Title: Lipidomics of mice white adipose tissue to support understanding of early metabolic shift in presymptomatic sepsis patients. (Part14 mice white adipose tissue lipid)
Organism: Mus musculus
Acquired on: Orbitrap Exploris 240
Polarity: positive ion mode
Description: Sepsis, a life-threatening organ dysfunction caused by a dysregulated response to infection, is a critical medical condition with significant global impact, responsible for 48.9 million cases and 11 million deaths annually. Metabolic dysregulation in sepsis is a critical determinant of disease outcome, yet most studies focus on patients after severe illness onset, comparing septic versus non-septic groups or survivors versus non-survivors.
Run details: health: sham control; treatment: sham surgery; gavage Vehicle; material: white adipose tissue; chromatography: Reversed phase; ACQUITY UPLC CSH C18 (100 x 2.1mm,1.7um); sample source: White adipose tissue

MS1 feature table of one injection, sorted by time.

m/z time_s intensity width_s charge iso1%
734.630 879 1.8e6 7 1 48
739.585 879 7.2e5 6 1 60
790.692 879 6.7e5 6 1 54
755.559 879 5.5e5 6 1 53
1040.246 879 2.6e5 6 1 81
776.676 879 2.6e5 7 1 75
762.659 880 3.0e5 7 - -
1085.345 880 2.7e5 3 1 84
706.635 881 2.6e5 3 - -
636.629 881 1.2e6 3 1 46
1443.218 881 9.9e5 3 1 127
658.612 881 9.9e5 3 1 38
1056.277 881 9.0e5 4 1 98
1416.277 881 8.3e5 31 1 131
1446.208 881 7.4e5 3 - -
1463.325 881 6.2e5 4 - -
760.646 881 5.6e5 5 1 54
709.718 881 3.8e5 4 - -
526.431 881 3.7e5 113 1 26
1407.359 881 3.1e5 3 - -
440.358 881 2.8e5 82 - -
1470.429 882 3.0e6 4 1 133
1484.437 882 2.3e6 4 1 126
1444.639 882 1.1e6 4 - -
1464.328 882 1.1e6 3 1 115
1442.167 882 8.1e5 4 1 127
1483.426 882 8.0e5 4 - -
1408.368 882 6.5e5 3 1 73
1446.637 882 5.7e5 4 - -
1469.421 882 5.5e5 4 - -
618.619 882 5.0e5 3 1 34
1444.095 882 5.0e5 3 - -
1428.373 882 4.0e5 3 1 128
295.956 882 3.6e5 28 - -
680.620 882 3.3e5 4 - -
704.516 882 2.8e5 3 - -
693.723 882 2.5e5 3 - -
285.010 882 2.2e5 5 - -
620.634 883 4.1e5 4 1 49
910.750 883 2.8e5 3 - -
746.629 883 3.0e5 3 - -
772.645 884 3.2e5 4 1 49
1414.373 885 3.9e5 17 1 98
966.264 886 5.7e5 3 1 86
1200.411 886 2.9e5 4 1 111
996.311 886 2.7e5 4 1 95
828.708 886 2.2e5 5 - -
786.660 886 3.8e5 5 1 61
1064.426 886 2.9e5 3 1 66
846.293 887 3.9e5 4 1 75
1472.337 887 3.7e5 9 1 141
684.651 888 1.5e6 4 1 45
607.566 888 1.3e6 4 1 47
341.305 888 9.7e5 4 1 28
670.634 888 9.6e5 4 1 50
625.577 888 5.8e5 3 1 40
698.665 888 5.3e5 5 1 49
715.544 888 4.8e5 4 1 46
1288.103 888 3.6e5 3 1 81
696.613 888 3.4e5 4 1 36
709.527 888 3.0e5 3 1 50
705.518 888 3.0e5 5 - -
893.720 888 2.9e5 11 1 63
1298.143 888 2.4e5 4 1 86
732.541 888 2.3e5 8 - -
694.635 889 9.1e5 4 1 46
668.619 890 9.1e5 6 1 45
888.765 890 3.4e5 13 - -
919.736 890 3.0e5 12 - -
673.574 890 8.3e5 5 1 45
689.549 890 3.2e5 4 1 51
915.785 890 2.5e5 13 - -
1209.291 891 1.6e6 5 1 62
722.629 891 3.2e5 7 - -
1459.232 892 2.0e6 11 1 107
1290.420 892 1.4e6 4 1 106
1304.425 892 1.3e6 3 1 107
1370.182 892 1.2e6 3 1 79
1303.419 892 7.1e5 3 - -
1368.183 892 6.9e5 3 1 124
1424.245 892 4.8e5 4 1 115
1263.548 892 4.1e5 3 1 101
1263.198 892 4.0e5 3 1 104
1160.184 892 4.0e5 3 1 112
1284.324 892 3.7e5 6 1 112
1249.233 892 3.4e5 4 1 89
1186.307 892 3.1e5 2 - -
908.791 892 3.1e5 5 1 41
355.070 892 3.0e5 6 - -
1328.318 892 2.9e5 6 1 41
1428.351 892 2.9e5 3 1 111
1289.404 892 2.7e5 3 - -
1159.183 892 2.6e5 3 - -
1458.231 892 1.4e6 11 - -
1294.287 892 3.1e5 3 1 71
918.253 893 2.5e5 3 - -
720.650 894 5.7e5 4 1 49
980.278 894 2.9e6 4 1 93
1278.333 894 1.2e6 4 1 119
1335.396 894 5.5e5 3 - -
1036.341 894 4.0e5 4 1 75
1334.395 894 3.8e5 3 - -
725.605 894 3.7e5 5 - -
1414.373 895 4.0e5 15 - -
650.645 896 1.3e6 4 1 49
672.627 896 8.0e5 4 1 53
723.734 896 4.1e5 4 1 63
684.614 896 3.8e5 15 1 50
914.783 896 3.8e5 13 - -
916.798 896 3.8e5 4 1 63
632.634 896 3.6e5 4 1 59
964.338 896 1.2e6 4 1 94
694.635 896 7.1e5 4 1 48
634.649 897 2.9e5 5 1 41
758.670 898 2.7e6 9 1 52
1308.216 898 2.3e6 4 1 128
744.654 898 2.3e6 6 1 51
732.617 898 1.1e6 7 1 44
1365.279 898 1.1e6 5 1 103
1364.279 898 8.0e5 5 - -
800.716 898 6.8e5 7 1 54
786.700 898 5.0e5 12 1 53
753.545 898 3.4e5 9 1 58
738.549 898 1.1e6 23 1 43
757.649 898 3.4e5 6 - -
1146.326 899 6.1e5 6 1 110
1218.366 900 3.0e6 3 1 113
1399.267 900 1.0e6 17 1 120
710.630 900 3.7e5 9 1 59
1275.430 900 3.1e5 3 1 98
1454.329 900 3.1e5 17 1 124
1404.260 900 2.4e5 15 1 53
1445.401 901 7.6e5 4 - -
890.780 901 3.7e5 5 1 53
1447.401 901 3.0e5 4 - -
736.645 902 7.9e5 7 1 48
1457.328 902 3.8e5 16 1 64
741.600 902 3.3e5 5 1 48
912.765 902 2.7e5 4 1 62
968.828 902 2.4e5 4 1 72
792.707 902 2.5e5 6 1 72
818.722 903 2.7e5 5 1 51
762.661 904 8.3e5 6 1 47
1398.266 904 8.2e5 16 - -
1403.263 904 4.2e5 15 - -
767.616 904 3.7e5 5 1 52
1139.446 904 3.1e5 3 1 79
620.707 904 3.0e5 4 1 51
1138.444 904 2.4e5 3 - -
1040.283 904 3.3e5 4 1 91
1297.349 905 3.1e5 9 1 91
1377.442 905 3.1e5 4 - -
1337.202 905 2.7e5 3 1 97
1378.443 906 7.1e5 4 1 118
1364.435 906 6.8e5 3 1 116
805.237 906 3.9e5 3 2 62
1337.625 906 2.8e5 3 - -
816.705 906 2.3e5 11 1 47
812.655 906 3.1e6 4 1 67
788.677 906 1.8e6 5 1 51
817.610 906 1.4e6 4 1 59
793.632 906 7.1e5 5 1 60
833.584 906 6.6e5 4 1 64
854.704 906 5.8e5 4 1 67
840.687 906 5.7e5 4 1 69
809.605 906 4.1e5 5 1 72
921.313 906 2.6e5 4 1 86
868.717 907 6.7e5 5 1 75
1340.301 907 4.7e5 13 - -
844.740 907 4.4e5 5 1 73
830.724 907 2.7e5 5 1 51
920.312 907 2.7e5 4 - -
1353.347 908 8.3e5 3 1 111
1352.346 908 6.1e5 4 - -
1248.250 910 6.3e5 6 1 120
814.692 911 1.0e6 5 1 58
835.622 911 3.6e5 5 1 62
1111.361 911 3.4e5 3 1 96
1110.360 911 2.9e5 4 - -
856.740 911 2.6e5 6 1 54
1054.297 912 1.9e6 3 1 101
819.648 912 5.7e5 5 1 49
1440.991 912 4.8e5 5 1 92
870.756 912 3.4e5 6 1 66
1038.357 913 6.7e5 3 1 99
990.774 913 4.9e5 4 2 138
757.649 913 2.6e5 7 - -
990.274 913 2.3e5 4 - -
1292.384 914 1.6e6 3 1 128
845.663 914 6.9e5 5 1 57
896.774 914 5.2e5 4 1 65
590.624 914 4.4e5 4 1 35
663.713 914 3.5e5 4 1 55
1467.006 914 2.7e6 5 1 95
840.707 914 1.4e6 5 1 63
1471.959 914 6.4e5 5 1 85
861.636 914 5.0e5 7 1 58
882.756 914 4.0e5 4 1 64
1449.980 914 2.8e5 4 1 100
675.590 915 3.8e5 4 1 40
